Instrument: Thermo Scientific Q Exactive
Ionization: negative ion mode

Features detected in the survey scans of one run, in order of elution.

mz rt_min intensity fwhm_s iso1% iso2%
538.015 15.00 1.2e5 12 - -
757.042 15.02 8.8e5 10 - -
374.005 15.02 4.0e5 3 - -
576.997 15.02 3.2e5 8 - -
534.492 15.02 1.6e5 18 - -
577.548 15.02 1.4e5 9 - -
362.981 15.03 9.5e5 56 - -
143.023 15.03 9.1e5 64 - -
739.500 15.03 6.7e5 15 - -
510.024 15.03 6.4e5 61 - -
632.520 15.03 5.4e5 13 - -
592.028 15.03 3.2e5 27 - -
810.023 15.03 8.0e5 4 - -
526.987 15.03 5.1e5 3 - -
703.011 15.03 4.5e5 11 - -
897.498 15.03 4.3e5 53 - -
800.048 15.03 3.7e5 16 - -
867.515 15.03 3.2e5 4 - -
785.013 15.04 7.0e5 9 - -
444.984 15.04 5.8e5 34 - -
839.545 15.04 4.2e5 2 - -
308.031 15.04 5.8e5 35 - -
823.007 15.04 3.5e5 12 - -
101.060 15.04 3.4e5 2 - -
744.012 15.05 9.1e5 3 - -
141.965 15.05 5.8e5 43 - -
715.498 15.05 5.7e5 2 - -
619.019 15.05 5.5e5 9 - -
124.001 15.05 5.5e5 49 - -
703.511 15.05 4.8e5 2 - -
699.000 15.05 1.7e5 5 - -
862.002 15.06 9.1e5 25 34 -
718.046 15.06 6.0e5 6 - -
880.548 15.06 4.6e5 2 - -
686.477 15.06 4.5e5 5 - -
826.516 15.06 3.7e5 11 - -
155.032 15.06 3.4e5 3 - -
633.493 15.06 3.2e5 3 - -
785.515 15.06 3.1e5 9 - -
987.010 15.06 2.8e5 17 - -
974.028 15.06 4.2e5 7 - -
797.962 15.06 3.3e5 3 - -
121.014 15.06 2.9e5 10 - -
715.959 15.06 2.5e5 3 - -
576.998 15.06 1.8e5 2 - -
126.905 15.06 1.6e5 5 - -
199.170 15.07 2.2e5 2 - -
469.703 15.07 1.2e5 9 - -
687.019 15.07 5.0e5 9 - -
977.019 15.07 1.5e5 6 - -
82.003 15.08 6.3e5 18 - -
908.016 15.08 4.3e5 3 - -
197.049 15.08 1.6e5 3 - -
921.046 15.08 9.4e5 14 - -
851.025 15.08 7.1e5 1 - -
905.009 15.08 4.2e5 4 - -
744.514 15.08 3.4e5 6 - -
985.506 15.08 1.7e5 4 - -
685.974 15.09 5.9e5 2 - -
701.022 15.09 3.8e5 2 - -
850.484 15.09 2.3e5 2 - -
791.980 15.09 1.4e5 3 - -
224.130 15.09 1.4e5 3 - -
931.981 15.09 3.2e5 5 - -
891.484 15.09 1.7e5 3 - -
933.027 15.10 4.5e5 4 - -
949.019 15.10 4.1e5 9 - -
703.512 15.10 3.2e5 4 - -
764.026 15.10 3.1e5 2 - -
551.440 15.10 7.5e5 5 - -
674.538 15.10 6.6e5 3 - -
633.540 15.10 5.6e5 16 - -
563.012 15.10 4.3e5 4 - -
973.527 15.11 8.6e5 5 - -
944.005 15.11 7.4e5 2 - -
821.504 15.11 6.3e5 2 - -
715.649 15.11 3.2e5 4 - -
138.020 15.11 3.1e5 4 - -
867.518 15.11 5.2e5 2 - -
209.999 15.11 2.8e5 31 - -
750.979 15.11 1.2e5 2 - -
862.504 15.12 5.0e5 4 - -
576.997 15.12 3.2e5 5 - -
693.975 15.12 1.2e5 2 - -
118.969 15.12 7.7e5 10 - -
551.453 15.12 5.5e5 2 - -
646.017 15.12 4.2e5 3 - -
577.548 15.12 1.5e5 2 - -
604.516 15.13 4.4e5 3 - -
757.542 15.13 3.5e5 3 - -
714.434 15.13 2.6e5 3 - -
387.787 15.13 1.5e5 4 - -
698.498 15.13 5.9e5 29 - -
141.966 15.13 5.7e5 7 - -
817.009 15.13 1.7e5 4 - -
636.042 15.14 6.4e5 19 - -
534.492 15.14 1.4e5 2 - -
504.995 15.14 1.2e5 9 - -
455.013 15.14 8.9e5 26 - -
550.623 15.14 6.2e5 3 - -
